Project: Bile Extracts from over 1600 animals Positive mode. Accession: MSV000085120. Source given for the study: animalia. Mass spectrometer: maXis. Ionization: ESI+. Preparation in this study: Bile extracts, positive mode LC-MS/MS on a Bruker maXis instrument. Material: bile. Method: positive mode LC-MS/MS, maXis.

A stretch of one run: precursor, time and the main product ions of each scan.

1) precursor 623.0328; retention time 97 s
125.9940/5
287.9488/6
289.9388/8
331.9531/15
351.9612/10
353.9537/7
393.9721/26
413.9753/19
415.9747/14
455.9864/27
475.9940/23
477.9884/42
478.9856/6
540.0063/100
541.0115/10
558.0179/32
559.0240/5
623.0327/92

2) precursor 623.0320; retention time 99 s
289.9426/8
311.9511/5
329.9559/5
331.9561/12
351.9550/8
353.9539/6
393.9700/25
413.9754/17
415.9707/12
455.9872/20
457.9804/6
475.9916/28
477.9895/39
478.9821/6
540.0059/100
541.0088/13
558.0192/32
623.0317/89

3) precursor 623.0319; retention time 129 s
269.9365/5
289.9422/8
331.9513/13
351.9579/8
353.9583/4
373.9591/5
393.9696/23
413.9773/11
415.9739/14
455.9864/20
457.9831/6
475.9921/24
477.9858/39
478.9887/5
540.0068/100
541.0118/12
558.0176/33
623.0322/86

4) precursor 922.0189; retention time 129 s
256.9817/3
789.9444/3
789.9953/3
922.0172/100

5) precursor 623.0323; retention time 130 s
269.9361/5
289.9403/6
331.9544/15
333.9458/5
351.9589/12
353.9517/6
393.9696/24
413.9764/12
415.9719/14
455.9882/24
457.9845/9
475.9921/26
477.9893/39
478.9809/5
540.0070/100
541.0134/14
558.0165/33
623.0310/87

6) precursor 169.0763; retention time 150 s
110.0846/4
115.0222/4
115.0551/10
140.0527/4
141.0636/4
167.0704/4
169.0779/100

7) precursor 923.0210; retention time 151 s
157.0931/4
227.0225/6
237.0940/4
301.0109/7
301.0675/100
301.1459/4
302.0685/27
446.0371/5
544.1317/4
566.8972/4
644.0092/5
790.0065/5
790.9719/5
923.0256/32

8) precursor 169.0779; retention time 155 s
115.0570/16
116.0604/1
140.0489/2
141.0622/2
142.0656/5
160.0735/1
167.0617/1
169.0777/100

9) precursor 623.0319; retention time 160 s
269.9413/5
287.9438/5
289.9454/8
291.9353/6
329.9583/5
331.9561/13
351.9594/9
393.9695/26
413.9769/14
415.9721/14
455.9886/21
457.9873/7
475.9953/22
477.9904/42
540.0067/100
541.0051/10
558.0139/34
623.0323/99

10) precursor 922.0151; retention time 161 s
301.0093/11
301.0696/100
302.0741/16
303.0785/6
307.0872/3
327.0886/3
372.1389/4
421.2257/3
503.2030/3
644.0037/4
698.9932/3
791.0602/3
922.0156/99

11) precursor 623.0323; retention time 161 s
289.9430/7
291.9404/6
331.9534/13
333.9516/6
351.9630/8
373.9648/6
393.9707/26
413.9756/15
415.9734/16
455.9860/20
457.9828/6
475.9920/23
477.9907/39
478.9886/5
540.0073/100
541.0046/11
558.0169/29
623.0320/82

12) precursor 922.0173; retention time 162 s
226.0241/3
300.9971/5
301.0742/69
301.1450/6
302.0754/7
303.0792/6
504.5303/3
622.0389/5
643.9011/3
789.9615/5
922.0172/100

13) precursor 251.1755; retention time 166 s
97.0740/6
105.0781/6
112.0221/8
136.0986/6
137.0747/6
137.1105/57
138.1113/8
153.0744/5
163.1220/7
173.1250/6
177.1408/11
193.0438/5
206.1148/6
208.0880/6
251.1783/100

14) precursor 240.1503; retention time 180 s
110.0761/7
116.0714/5
122.0983/6
136.0339/5
154.0329/5
154.0559/7
154.0706/12
156.1210/5
175.1348/5
179.0598/5
181.0744/100
182.0792/22
195.0845/9
198.0341/6
210.1585/13
213.8271/5
215.0145/7
222.0872/5

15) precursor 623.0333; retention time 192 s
287.9461/6
289.9451/6
290.9288/5
291.9384/5
331.9529/11
351.9600/9
373.9637/6
393.9697/23
413.9756/16
415.9710/13
455.9860/16
457.9817/6
475.9937/20
477.9879/34
540.0057/100
541.0049/10
558.0175/34
623.0306/83

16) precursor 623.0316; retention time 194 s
125.9939/5
269.9382/5
289.9435/8
331.9545/11
351.9616/8
353.9564/8
393.9694/29
413.9747/14
415.9710/13
455.9843/22
457.9850/6
475.9957/23
477.9887/42
478.9799/6
540.0060/100
541.0089/12
558.0191/38
623.0338/91

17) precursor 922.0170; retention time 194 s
167.0927/4
227.1072/4
301.1078/4
529.3214/4
922.0122/100

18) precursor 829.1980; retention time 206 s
103.0573/3
121.0352/4
121.0673/44
122.0701/6
135.0825/41
136.0924/3
138.0650/3
145.1419/2
149.0968/22
191.1433/100
192.1488/10
193.1456/6
208.1686/87
209.1733/15
211.0935/3
355.0662/3
622.0072/5
722.0222/2

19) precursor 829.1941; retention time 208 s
120.9515/2
121.0667/37
121.0949/3
122.0729/6
135.0545/3
135.0816/22
149.0987/28
156.0834/3
191.1427/100
192.1483/13
208.1718/85
209.1734/8
210.1724/2
239.0977/4
299.0601/3
355.0786/6
359.0271/4
622.0228/9

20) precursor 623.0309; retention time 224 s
287.9496/7
289.9429/8
331.9525/10
351.9601/12
353.9519/7
393.9698/26
395.9693/6
413.9774/19
415.9719/16
455.9861/23
457.9821/7
475.9919/26
477.9877/42
478.9843/6
540.0052/100
541.0082/14
558.0181/33
623.0312/86

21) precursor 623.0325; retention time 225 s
289.9432/8
329.9538/5
331.9545/14
351.9572/9
393.9697/19
395.9670/5
413.9729/13
415.9709/13
455.9845/19
457.9890/7
475.9938/26
477.9912/40
478.9888/6
540.0067/100
541.0146/13
558.0165/31
559.0214/5
623.0301/88

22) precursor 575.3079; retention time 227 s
115.0855/14
168.1184/14
184.0777/13
213.1246/16
229.1155/14
260.0641/14
302.1903/15
316.1266/14
360.1418/14
450.2907/100
451.3006/18
463.2608/17
545.2457/15
555.7482/15

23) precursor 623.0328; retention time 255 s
289.9458/6
291.9397/7
311.9479/6
331.9534/14
351.9607/8
393.9697/24
395.9683/5
413.9761/16
415.9725/13
455.9863/21
457.9785/6
475.9928/28
477.9888/36
478.9749/5
540.0066/100
541.0087/14
558.0153/34
623.0325/85

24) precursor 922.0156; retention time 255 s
134.9527/4
177.0626/4
299.1035/4
301.1359/5
359.2262/4
922.0164/100

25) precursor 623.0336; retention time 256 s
289.9435/8
331.9521/11
333.9479/7
351.9619/8
373.9655/6
393.9715/29
395.9666/7
413.9723/18
415.9720/15
455.9868/24
457.9812/9
475.9922/25
477.9901/40
540.0057/100
541.0059/14
558.0175/37
559.0268/6
623.0336/94

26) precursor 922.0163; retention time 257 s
301.1425/7
751.0885/4
790.0109/5
922.0140/100

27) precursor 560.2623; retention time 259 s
117.0724/1
156.0778/2
195.1490/1
319.2465/2
436.2780/2
436.3105/5
484.1916/1
484.2519/1
506.2267/1
508.2190/1
516.1600/1
519.2085/1
524.2435/2
554.2068/2
554.2446/3
558.2033/2
558.2427/3
560.2597/100

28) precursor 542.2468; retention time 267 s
109.1000/5
122.0334/7
126.0250/6
136.0716/10
148.0034/6
156.0800/6
204.1403/7
221.1143/6
235.0552/6
251.0406/5
298.0800/6
340.2011/7
540.2783/7
542.2497/100

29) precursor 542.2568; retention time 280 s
149.0985/18
209.1240/12
242.0100/12
316.1553/17
336.1607/13
503.2121/22
504.2586/14
508.2156/21
518.1945/13
521.2491/37
522.2164/23
522.2548/22
526.1921/13
526.2720/45
539.1913/27
539.2534/75
540.1619/13
540.2549/100

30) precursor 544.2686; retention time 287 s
113.0415/5
114.0681/5
121.0400/4
185.1131/4
194.1179/4
219.0343/5
219.1291/4
278.9453/7
304.1202/4
449.1339/5
544.2661/100

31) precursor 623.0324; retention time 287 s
269.9409/8
287.9452/8
289.9377/7
331.9554/9
351.9594/10
353.9561/6
393.9713/22
395.9672/7
413.9757/14
415.9679/19
455.9851/19
457.9874/6
475.9924/29
477.9876/39
540.0053/93
541.0009/9
558.0195/37
623.0311/100

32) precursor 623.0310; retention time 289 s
287.9515/8
289.9399/11
331.9541/15
351.9590/12
373.9636/7
393.9703/26
395.9656/5
413.9781/12
415.9698/14
455.9860/19
457.9814/6
475.9963/20
477.9893/30
494.0016/5
540.0057/95
541.0081/12
558.0160/30
623.0316/100

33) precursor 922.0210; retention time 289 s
255.1409/5
334.1650/5
544.2799/9
634.8304/5
654.7219/5
922.0110/100

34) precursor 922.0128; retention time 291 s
119.9847/5
289.2129/5
340.1123/5
545.1656/6
545.2504/5
674.9943/5
677.9922/5
684.7899/5
790.0034/9
918.2070/6
922.0125/100

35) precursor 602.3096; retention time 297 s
187.0812/2
213.1276/2
415.2205/2
458.1998/2
596.2413/3
600.2811/3
602.3082/100

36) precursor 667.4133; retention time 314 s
121.0703/4
122.0644/3
133.9809/3
136.1139/4
148.1199/4
216.9939/3
355.1050/3
406.8069/4
418.2241/3
430.1751/3
542.2789/3
542.3965/20
543.3942/7
544.3594/4
622.0168/6
623.0679/4
667.4108/100

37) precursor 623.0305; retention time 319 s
269.9383/8
289.9428/9
311.9432/6
331.9539/13
351.9624/9
373.9623/6
393.9656/23
413.9525/8
413.9792/12
415.9715/17
455.9887/20
457.9796/6
475.9948/24
477.9898/39
540.0061/100
541.0132/12
558.0204/30
623.0324/82

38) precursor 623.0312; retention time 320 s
287.9513/6
290.9208/5
331.9514/12
351.9583/9
353.9563/8
393.9680/24
411.9837/6
413.9761/15
415.9737/17
455.9885/19
475.9947/19
477.9864/39
478.9899/5
540.0063/100
541.0068/11
558.0129/34
559.0201/5
623.0330/85

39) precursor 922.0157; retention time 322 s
135.0033/9
227.1053/5
282.2825/10
292.9711/6
452.7240/5
584.2963/6
621.3510/5
639.0269/5
922.0150/100

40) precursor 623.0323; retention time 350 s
289.9427/10
331.9503/9
333.9501/8
351.9608/13
352.9490/6
393.9711/27
411.9884/6
413.9788/19
415.9736/15
455.9849/23
457.9836/10
475.9958/26
477.9883/46
478.9787/6
540.0048/100
541.0098/12
558.0212/32
623.0347/90

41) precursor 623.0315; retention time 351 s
269.9392/7
289.9466/8
290.9228/6
331.9544/14
333.9461/7
351.9554/9
393.9729/26
413.9746/12
415.9728/12
455.9873/22
457.9818/7
475.9938/22
477.9895/36
478.9831/7
540.0059/100
541.0075/15
558.0143/29
623.0327/77

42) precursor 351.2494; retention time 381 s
95.0865/4
98.9920/3
104.1105/8
125.0036/7
184.0742/100
185.0808/9
264.2688/68
265.1578/3
265.2731/13
266.2836/6
351.2537/18

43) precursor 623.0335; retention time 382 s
287.9469/9
289.9444/7
291.9409/7
329.9574/7
331.9567/14
333.9495/7
351.9497/11
353.9550/8
393.9702/35
413.9783/19
415.9716/16
455.9859/18
475.9944/28
477.9897/44
540.0052/100
541.0108/15
558.0172/43
623.0311/89

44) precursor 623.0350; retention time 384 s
125.9950/8
204.9734/7
289.9465/13
291.9367/7
331.9531/11
351.9582/10
393.9674/22
395.9678/8
411.9817/7
413.9721/13
415.9675/18
455.9884/20
475.9942/24
477.9812/30
540.0058/100
541.0159/12
558.0172/31
623.0305/96

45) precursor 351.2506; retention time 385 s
120.0816/4
121.0841/6
125.0037/16
183.9173/3
184.0743/100
185.0648/4
216.0305/3
247.2381/4
257.2633/5
264.2689/66
265.2672/5
266.2549/4
293.1640/3

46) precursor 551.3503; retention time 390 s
104.1121/12
109.0143/7
144.1302/6
149.1334/7
152.0198/7
152.0591/41
184.0759/19
219.1561/6
237.0856/6
259.1253/8
267.0265/5
272.1282/6
549.3005/5
551.3557/100

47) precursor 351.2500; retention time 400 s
95.0905/2
98.9889/5
110.1012/2
125.0011/7
134.1047/2
184.0742/100
185.0759/3
225.0903/2
256.2666/4
264.2690/52
265.2646/10
303.2833/2

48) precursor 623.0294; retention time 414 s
269.9370/6
289.9428/12
290.9293/7
309.9497/6
331.9541/15
347.1920/15
351.9564/8
393.9742/18
413.9820/9
415.9757/18
455.9832/17
457.9787/10
475.9847/15
477.9899/38
540.0035/99
541.0149/12
558.0177/28
623.0298/100

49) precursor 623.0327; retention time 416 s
290.9295/6
291.9340/8
331.9496/9
351.9578/10
393.9716/25
395.9712/7
413.9787/14
415.9708/16
455.9850/19
457.9751/9
475.9959/21
477.9303/6
477.9889/43
478.9905/7
540.0053/100
541.0165/9
558.0193/30
623.0320/91

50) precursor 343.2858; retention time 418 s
124.9757/5
124.9947/6
130.0784/5
143.0919/5
157.1186/4
159.1169/8
183.1152/5
184.0762/100
185.0789/9
213.1772/5
250.2502/5
263.2738/5
264.2709/44
265.2700/12
273.1754/8
283.2597/5
341.1825/5
341.2643/11

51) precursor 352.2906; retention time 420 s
95.0899/6
124.9967/7
184.0749/100
185.0435/2
185.0744/8
256.2610/4
264.1962/5
264.2682/71
264.3110/2
265.2771/12
285.1562/2

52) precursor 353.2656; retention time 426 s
95.0850/3
96.0792/2
119.0491/3
125.0011/9
150.0969/2
184.0728/100
185.0811/5
186.0791/2
256.2639/3
264.2043/2
264.2668/30
265.2267/3
265.2685/12
266.2964/2
278.2047/2
353.2655/5

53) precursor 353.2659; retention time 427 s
96.0815/2
124.9741/2
125.0009/14
172.9887/1
184.0734/100
185.0755/4
256.2714/3
264.2669/45
265.1956/2
265.2743/11

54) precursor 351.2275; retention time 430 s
95.0868/2
107.0887/3
109.1047/4
124.9999/7
184.0163/4
184.0750/100
185.0800/5
264.1889/4
264.2697/48
265.2704/16
333.2273/3
349.2008/4

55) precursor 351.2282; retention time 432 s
96.0805/2
110.0849/2
124.9998/12
147.0813/2
175.0731/2
184.0757/100
185.0819/6
264.2673/34
265.2387/4
265.2840/4
274.1417/3
349.2100/12
349.2867/2

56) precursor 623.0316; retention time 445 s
204.9746/7
287.9529/8
329.9487/8
331.9529/25
351.9612/10
353.9492/8
373.9637/8
393.9715/23
413.9697/15
415.9695/17
455.9796/19
475.9899/23
477.9860/43
540.0072/100
541.0101/15
557.9366/7
558.0209/39
623.0304/95

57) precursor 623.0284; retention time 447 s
287.9512/8
289.9328/7
329.9501/7
331.9447/10
333.9572/8
351.9623/7
353.9539/9
393.9631/24
395.9665/7
413.9733/17
415.9676/19
455.9829/18
475.9888/25
477.9902/47
540.0034/100
541.0121/15
558.0155/38
623.0263/87

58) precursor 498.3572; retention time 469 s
114.0995/6
158.9645/10
211.1026/5
216.0270/6
241.1019/5
246.9839/5
247.0703/8
247.0920/6
276.2001/31
298.1751/41
299.1569/9
498.3541/100

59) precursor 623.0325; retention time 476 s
125.9918/8
331.9464/15
333.9547/7
351.9551/10
353.9644/8
393.9697/25
411.9828/7
413.9748/18
415.9733/17
455.9896/21
457.9861/9
475.9938/20
477.9889/38
478.9926/8
540.0014/100
541.0097/14
558.0121/34
623.0301/79

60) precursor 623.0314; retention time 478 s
289.9464/10
291.9422/8
329.9626/10
331.9530/15
351.9611/8
352.9418/8
393.9705/20
395.9694/7
413.9741/16
415.9688/14
455.9927/20
457.9828/9
475.9919/24
477.9901/42
540.0056/100
541.0151/8
558.0108/34
623.0345/77

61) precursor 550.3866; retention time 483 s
135.0861/4
167.9312/2
267.0731/3
276.1957/19
277.1983/5
298.0667/4
298.1746/23
299.1752/4
321.3096/2
329.2462/3
330.2517/2
493.3094/3
513.2224/2
550.3826/100

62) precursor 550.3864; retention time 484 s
121.0691/5
140.0711/4
179.1004/4
217.1837/5
276.1563/5
276.1909/19
298.1817/28
299.1830/10
329.2274/5
550.3879/100

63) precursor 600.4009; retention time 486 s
121.0650/2
135.0763/1
149.0985/4
165.0943/1
200.9477/2
214.1307/1
276.1982/15
277.1736/1
277.2003/2
298.1772/43
299.1789/13
300.1928/1
329.2398/2
597.4311/2
597.5611/1
598.4348/1
598.5468/1
600.3999/100

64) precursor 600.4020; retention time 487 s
121.0673/2
134.9977/1
135.0721/1
135.0900/1
149.0937/1
191.1430/2
200.9534/2
214.1343/1
276.1959/25
277.1956/4
278.2057/1
298.0723/1
298.1776/52
299.1793/6
300.1879/2
319.1822/1
598.4431/1
600.3992/100

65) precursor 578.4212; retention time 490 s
134.0659/4
212.0992/3
264.2737/4
276.1368/7
276.1901/38
277.1897/8
294.2054/13
298.1758/38
299.1448/4
299.1949/10
301.2246/4
375.2851/3
559.2503/3
576.2748/8
576.3166/12
576.3956/100

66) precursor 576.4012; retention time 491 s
97.0713/4
135.0787/5
206.1236/5
276.1921/13
294.2129/5
295.1822/4
298.1786/33
299.1566/6
299.1796/10
574.3754/6
576.4012/100

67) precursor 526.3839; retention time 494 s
135.0567/1
135.0863/1
149.1000/1
184.9869/1
252.8773/2
252.9733/1
276.1924/13
277.1945/3
298.0662/1
298.1781/20
299.1773/4
300.1802/1
505.3176/1
526.3858/100

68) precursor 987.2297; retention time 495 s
135.0019/7
216.9197/8
226.0388/6
226.9476/5
300.0611/6
400.8328/5
446.7950/6
465.2335/5
526.3785/11
599.5072/11
666.5150/5
722.5442/8
782.5762/15
784.5791/6
804.4853/5
985.0775/6
985.2496/81
987.2382/100

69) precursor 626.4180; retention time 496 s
121.0668/1
135.0804/1
149.1010/1
191.1416/1
276.1161/1
276.1938/15
277.1986/4
298.0770/1
298.1761/57
299.1795/10
300.1829/1
351.2254/1
623.0381/2
624.0063/1
626.4149/100

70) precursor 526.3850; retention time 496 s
121.0682/3
122.0616/1
150.1026/1
184.8921/2
191.1378/1
276.1963/11
277.1993/3
298.1079/1
298.1732/25
299.1737/3
341.2967/1
524.5198/1
526.3849/100

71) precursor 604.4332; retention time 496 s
121.0685/16
122.0692/3
135.0851/14
139.1050/2
149.0789/3
149.1011/17
191.1469/8
200.9600/4
208.1682/5
237.1141/3
276.1944/100
277.1953/19
294.2047/25
295.2115/6
298.1723/7
299.1874/3
322.2050/2
602.4072/28

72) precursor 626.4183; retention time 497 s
121.0663/3
191.1409/1
216.9242/1
218.9178/1
226.9385/2
276.1963/26
277.2026/4
298.1064/3
298.1765/57
299.1826/12
300.1829/2
351.1815/1
351.2298/2
540.9859/1
623.0181/5
623.9959/2
624.3787/1
626.4195/100

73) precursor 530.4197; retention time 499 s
121.0668/26
122.0678/2
135.0837/10
136.0816/1
149.0969/8
179.1474/2
190.9235/2
191.1463/13
192.1462/2
200.9534/2
208.1677/9
209.1703/2
276.1187/3
276.1956/100
277.2001/19
278.2000/2
294.2045/27
295.2058/4

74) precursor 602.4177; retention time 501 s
121.0654/1
149.0930/1
276.1150/1
276.1962/17
277.2008/3
294.2139/1
298.0956/1
298.1756/39
299.1214/1
299.1789/6
300.1812/1
301.1871/1
327.2201/1
602.4169/100
